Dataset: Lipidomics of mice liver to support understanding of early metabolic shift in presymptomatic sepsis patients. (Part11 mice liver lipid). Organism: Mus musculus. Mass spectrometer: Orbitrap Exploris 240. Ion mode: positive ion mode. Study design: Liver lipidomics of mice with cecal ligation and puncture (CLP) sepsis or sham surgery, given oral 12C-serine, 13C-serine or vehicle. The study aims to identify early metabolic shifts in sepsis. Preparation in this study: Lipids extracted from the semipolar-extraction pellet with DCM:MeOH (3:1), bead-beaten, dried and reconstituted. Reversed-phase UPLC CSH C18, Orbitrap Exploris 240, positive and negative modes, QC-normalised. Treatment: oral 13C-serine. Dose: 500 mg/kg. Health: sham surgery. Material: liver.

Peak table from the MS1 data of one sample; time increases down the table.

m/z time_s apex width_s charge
1040.334 630 1.3e6 14 -
999.154 630 5.8e5 10 -
964.254 630 4.7e5 8 1
331.248 630 4.5e5 11 -
614.484 630 3.9e5 11 -
1164.813 630 3.6e5 6 -
818.605 630 3.5e5 11 -
236.168 630 3.5e5 18 -
778.587 630 3.4e5 8 -
851.624 630 3.2e5 10 -
849.508 630 3.0e5 8 -
768.479 630 1.2e6 10 -
627.534 630 8.7e5 9 -
1006.284 630 6.4e5 9 -
359.029 630 5.0e5 10 -
797.625 630 4.8e5 10 -
355.070 630 4.3e5 10 -
762.593 630 3.9e5 11 -
523.450 630 3.8e5 7 -
1204.778 630 3.6e5 7 -
824.473 630 3.0e5 13 -
268.978 630 2.7e5 9 -
350.254 630 2.5e5 24 -
759.574 631 6.5e5 12 -
942.477 631 3.3e5 9 -
338.342 631 2.0e5 6 -
748.586 632 9.8e5 8 1
1019.216 632 7.9e5 12 1
875.493 632 7.1e5 16 -
1432.003 632 5.6e5 7 1
1022.217 632 4.2e5 14 -
1370.958 632 3.8e5 6 -
371.101 632 2.0e5 10 -
796.577 632 8.2e5 12 1
796.621 632 7.9e5 10 -
721.506 632 5.0e5 10 -
1044.202 632 3.9e5 11 -
387.215 632 1.9e5 5 -
540.451 633 9.1e5 2 -
694.496 633 8.6e5 10 -
848.509 633 4.1e5 15 -
837.618 633 3.0e5 4 -
748.543 633 2.6e5 7 -
242.121 634 3.3e5 59 -
937.462 634 1.7e5 5 -
874.487 634 1.0e6 17 -
1021.216 634 6.0e5 14 -
1046.203 634 3.6e5 8 1
1371.963 634 3.1e5 8 -
629.456 634 2.8e5 5 -
716.437 634 2.6e5 3 -
654.333 634 1.9e5 3 -
892.543 634 1.6e5 6 -
553.407 634 1.4e5 5 -
820.621 635 1.4e6 14 -
274.274 635 2.3e5 64 -
245.100 635 1.6e5 51 -
829.496 635 1.5e5 4 -
1039.313 636 4.6e5 16 -
372.244 636 2.0e5 6 -
851.521 636 1.3e5 5 -
858.513 636 1.3e5 5 -
816.550 637 3.4e5 10 1
537.535 637 1.8e5 11 -
491.309 637 1.4e5 3 -
239.149 638 1.4e5 153 -
821.626 638 7.0e5 15 -
610.625 638 1.4e5 9 -
562.517 639 1.3e5 10 -
984.236 640 8.6e5 11 1
540.535 641 3.1e5 11 1
791.614 644 1.7e5 17 -
214.918 646 2.6e5 156 -
824.615 648 5.1e5 19 1
822.633 652 3.1e5 25 -
225.132 652 1.3e5 149 -
834.220 652 7.1e5 10 -
617.514 652 1.7e5 7 -
862.253 653 1.7e5 9 1
918.473 653 1.6e5 13 1
1256.002 653 1.6e5 6 -
720.590 654 9.4e5 13 1
676.589 654 7.6e5 9 1
690.603 654 2.5e5 7 1
835.220 654 5.3e5 11 1
675.567 654 1.5e5 9 -
823.641 654 1.5e5 12 -
828.506 655 4.3e5 11 1
1257.006 655 1.3e5 6 1
834.599 656 7.1e5 11 1
788.518 656 4.8e5 13 1
782.504 656 3.1e5 11 1
817.645 656 1.9e5 10 1
1488.101 656 1.6e5 7 1
850.488 656 3.6e5 12 1
912.457 656 1.6e5 12 1
794.607 657 6.3e5 12 1
772.575 658 1.4e5 15 -
752.559 660 7.8e5 12 1
771.572 662 3.7e5 15 -
798.541 662 1.7e5 9 1
670.188 666 2.5e5 11 1
968.205 666 1.3e5 11 1
232.928 667 1.5e5 147 -
746.606 668 1.1e6 20 1
1101.264 669 1.4e5 24 1
1044.204 671 4.2e5 28 1
1100.266 671 1.4e5 22 -
806.569 672 5.6e5 13 1
800.617 673 6.4e5 18 1
540.452 676 2.3e5 16 1
839.217 682 1.7e5 11 -
282.905 683 3.4e5 155 -
862.251 684 3.2e5 11 1
855.150 684 1.6e5 11 1
712.289 685 2.2e5 11 1
770.606 690 1.3e5 13 1
796.622 693 7.9e5 15 1
679.470 693 1.1e6 11 1
686.572 693 6.3e5 10 1
782.569 693 5.2e5 16 -
778.576 693 2.8e5 14 1
700.588 693 2.5e5 11 1
784.578 694 1.4e5 15 -
984.236 695 1.5e5 13 1
783.573 696 2.8e5 15 -
766.611 699 1.3e5 17 1
794.569 703 5.7e5 12 1
1044.204 703 2.9e5 18 -
792.551 705 1.4e5 12 1
770.569 705 1.2e6 12 1
1045.204 707 3.1e5 17 1
684.557 709 7.8e5 15 1
689.512 710 6.0e5 14 1
705.486 710 4.3e5 14 1
712.588 710 2.5e5 14 1
752.559 714 1.2e6 13 1
838.632 714 1.1e6 15 1
813.621 717 1.6e5 17 -
864.640 719 1.8e5 18 -
862.632 721 7.4e5 14 -
759.638 721 9.4e5 15 1
785.653 721 6.7e5 15 1
772.621 723 1.1e6 16 1
863.635 723 4.3e5 15 -
782.569 723 1.2e6 12 1
1012.268 723 3.5e5 9 1
1041.299 724 1.3e5 11 1
985.237 725 6.0e5 13 1
778.577 725 2.0e5 15 1
984.237 726 6.0e5 13 -
763.604 728 7.4e5 15 -
908.238 728 2.2e5 12 1
764.608 730 2.1e5 13 -
910.238 730 2.0e5 11 1
1044.204 731 3.1e5 12 1
1047.202 733 1.9e5 11 1
610.221 734 1.5e5 14 1
523.451 737 2.0e5 12 -
740.265 737 1.3e5 11 -
418.880 738 1.4e5 149 -
728.559 749 3.6e5 13 1
595.470 749 2.6e5 10 -
754.576 749 1.8e5 13 -
948.361 751 3.6e5 11 1
668.263 751 1.6e5 10 -
934.333 751 1.4e5 9 -
634.541 751 1.4e6 11 1
811.669 751 1.3e6 13 1
676.588 751 2.6e5 10 1
639.496 752 1.4e6 11 1
655.470 752 8.7e5 11 1
203.086 752 1.7e5 14 -
920.330 753 4.4e5 11 1
1044.204 753 1.3e5 9 -
810.599 755 6.2e5 16 1
758.570 755 6.2e5 6 1
662.572 755 5.8e5 10 1
786.601 755 4.5e5 3 1
760.583 755 3.2e5 3 1
782.570 755 3.1e5 3 1
784.580 755 1.8e5 5 -
768.556 755 1.6e5 4 -
785.653 756 5.7e5 15 1
908.238 757 7.5e5 11 1
912.236 759 1.7e5 11 -
964.301 759 1.5e5 13 1
966.301 761 1.3e5 13 -
1043.299 763 2.8e5 12 1
1015.267 763 2.1e5 11 -
1040.299 765 4.7e5 12 1
719.298 766 1.3e5 12 1
665.511 767 4.0e5 17 1
989.241 767 1.3e5 13 1
796.585 767 5.4e5 13 1
688.587 767 2.0e5 15 1
682.487 767 1.5e5 18 -
718.295 768 3.9e5 11 -
660.556 771 5.7e5 17 1
820.584 773 2.3e5 14 -
548.540 774 1.6e5 11 -
566.551 775 3.1e5 13 1
821.588 775 1.3e5 13 -
588.533 776 1.8e5 13 1
838.632 778 1.2e6 18 1
1005.166 782 1.6e5 7 1
989.189 782 1.3e5 6 1
984.237 782 1.4e6 9 -
986.236 783 1.2e6 10 1
1041.300 783 3.5e5 9 -
1015.267 783 2.3e5 10 1
1026.283 783 2.0e5 7 1
1012.268 784 4.5e5 9 1
543.340 784 1.4e5 7 -
730.574 784 4.8e5 9 1
1046.203 784 3.7e5 8 1
909.239 784 2.1e5 6 1
908.238 785 2.0e5 6 -
1074.235 785 1.9e5 4 1
1072.233 785 1.5e5 4 1
761.935 785 1.5e5 3 -
800.085 786 1.9e5 5 -
756.180 786 1.8e5 5 -
1053.781 786 1.4e5 5 -
575.503 786 5.0e5 5 1
677.466 786 3.8e5 4 -
313.274 786 3.3e5 6 -
593.514 786 2.4e5 4 -
687.506 786 1.9e5 5 -
847.616 786 1.8e5 5 -
426.343 786 1.7e5 8 -
869.144 786 1.6e5 4 -
846.231 786 1.6e5 5 -
759.899 786 1.3e5 6 -
1208.002 787 5.7e5 4 1
666.603 787 4.5e5 4 1
337.274 787 2.6e5 5 -
767.064 787 2.1e5 5 -
1136.254 787 2.0e5 7 -
755.386 787 1.6e5 4 -
790.583 787 1.4e5 5 -
745.455 787 1.4e5 5 -
756.431 787 1.4e5 4 -
654.332 787 1.3e5 5 -
758.225 788 7.6e5 14 -
759.226 788 6.3e5 4 -
748.544 788 2.4e5 3 -
835.612 788 2.4e5 5 -
1068.292 788 2.0e5 3 -
818.273 788 1.8e5 5 -
882.644 788 1.6e5 4 -
818.099 788 1.5e5 4 -
602.448 788 1.5e5 7 -
757.226 788 9.4e5 6 -
764.571 788 3.5e5 4 -
791.582 788 3.5e5 3 -
701.191 788 2.3e5 5 3
809.591 788 2.0e5 3 -
811.600 789 4.9e5 5 -
482.405 789 4.7e5 22 -
228.105 789 2.8e5 4 -
770.566 790 7.2e5 11 2
756.056 790 5.7e5 10 -
736.039 790 5.5e5 8 -
745.300 790 4.3e5 4 -
745.549 790 1.1e6 10 -
1113.333 790 1.0e6 5 -
782.240 790 9.5e5 5 -
750.555 790 9.2e5 14 -
739.548 790 6.9e5 14 -
796.336 790 6.4e5 10 -
752.719 790 6.3e5 7 -
782.075 790 5.9e5 8 -
821.728 790 5.8e5 10 -
227.449 790 5.6e5 4 -
856.305 790 4.4e5 7 -
757.891 790 4.4e5 5 -
799.083 790 4.3e5 5 -
556.442 790 3.6e5 6 -
1094.236 791 1.2e6 3 1
846.634 791 1.1e6 5 -
1093.237 791 1.0e6 3 -
800.211 791 9.4e5 5 -
747.574 791 9.0e5 6 -
875.648 791 8.9e5 6 -
768.560 791 8.8e5 8 -
790.828 791 8.4e5 6 -
807.593 791 8.3e5 8 -
724.533 791 7.7e5 6 1
783.576 791 7.4e5 12 -
816.223 791 7.4e5 9 -
783.326 791 7.3e5 10 -
740.216 791 7.3e5 8 3
789.576 791 6.5e5 7 -
813.596 791 6.2e5 8 -
1082.303 791 6.2e5 9 -
760.057 791 6.1e5 6 -
772.232 791 5.9e5 4 -
359.028 791 5.7e5 3 -
869.645 791 5.4e5 8 -
718.533 791 5.3e5 12 -
762.560 791 5.1e5 10 -
710.520 791 5.1e5 6 -
1134.254 791 5.0e5 6 -
837.291 791 4.7e5 6 3
526.431 791 4.4e5 22 -
731.036 791 4.0e5 6 -
823.268 791 3.8e5 5 -
774.568 792 1.3e6 10 -
803.590 792 1.3e6 6 -
716.527 792 1.2e6 5 -
770.693 792 9.3e5 6 -
834.614 792 8.9e5 12 -
821.605 792 8.9e5 12 -
1013.267 792 8.8e5 3 1
737.389 792 8.7e5 6 -
840.647 792 8.6e5 6 -
1099.321 792 8.6e5 5 -
776.573 792 8.0e5 8 -
796.211 792 7.9e5 10 -
825.604 792 7.4e5 7 -
934.682 792 7.1e5 5 -
881.259 792 7.0e5 5 -
735.110 792 7.0e5 5 -
1135.254 792 6.1e5 5 -
776.197 792 6.0e5 10 -
775.066 792 5.8e5 5 -
765.313 792 5.8e5 9 -
355.070 792 5.7e5 3 -
738.876 792 5.6e5 6 -
743.260 792 4.2e5 3 -
468.389 792 4.2e5 14 -
772.066 792 4.1e5 4 -
440.358 792 3.7e5 6 -
836.614 792 1.4e6 6 1
752.554 792 1.3e6 6 -
285.221 792 1.2e6 6 -
792.455 792 9.4e5 5 -
823.605 792 9.4e5 11 -
968.208 792 9.2e5 3 1
780.573 792 9.1e5 5 -
805.593 792 8.3e5 5 -
967.212 792 8.1e5 3 -
732.541 792 8.1e5 7 -
769.898 792 7.4e5 6 -
812.720 792 6.6e5 9 -
712.524 792 6.5e5 5 -
778.578 792 5.8e5 8 -
570.457 792 5.3e5 16 -
890.652 792 4.6e5 6 -
720.873 792 4.6e5 6 3
714.527 792 4.5e5 11 -
845.120 792 4.2e5 14 -
799.588 793 1.1e6 6 -
779.574 793 1.1e6 11 -
792.582 793 1.0e6 8 -
811.095 793 1.0e6 3 -
767.064 793 9.2e5 3 2
832.610 793 9.0e5 6 -
563.444 793 8.5e5 5 -
600.536 793 7.4e5 3 -
786.954 793 7.4e5 12 -
586.520 793 7.4e5 3 -
816.099 793 6.4e5 12 -
794.083 793 6.1e5 8 2
747.225 793 6.1e5 4 -
719.534 793 5.3e5 8 -
784.242 793 5.3e5 8 3
592.567 793 5.2e5 3 -
805.216 793 5.1e5 7 -
776.902 793 5.0e5 5 -
639.565 793 3.0e5 3 -
759.563 793 1.3e6 5 3
779.823 793 1.2e6 6 -
812.597 793 9.6e5 10 -
801.589 793 7.8e5 11 -
523.451 793 7.5e5 4 -
791.083 793 7.3e5 4 -
772.585 793 6.9e5 5 1
819.978 793 5.6e5 6 -
438.379 793 5.0e5 9 -
701.523 793 4.8e5 7 -
764.895 793 4.5e5 5 -
765.063 793 4.3e5 5 -
624.237 794 1.1e6 8 1
892.661 794 6.9e5 10 -
796.086 794 6.8e5 8 -
730.540 794 6.3e5 12 -
776.075 794 5.7e5 10 -
832.485 794 5.4e5 6 -
904.274 794 5.4e5 5 -
810.720 794 5.4e5 8 -
794.333 794 4.7e5 6 -
798.921 794 4.6e5 7 -
640.563 794 3.5e5 3 -
743.547 795 7.5e5 5 -
756.893 795 6.3e5 6 -
838.618 795 5.8e5 4 -
814.099 795 5.5e5 9 -
770.444 795 5.5e5 12 -
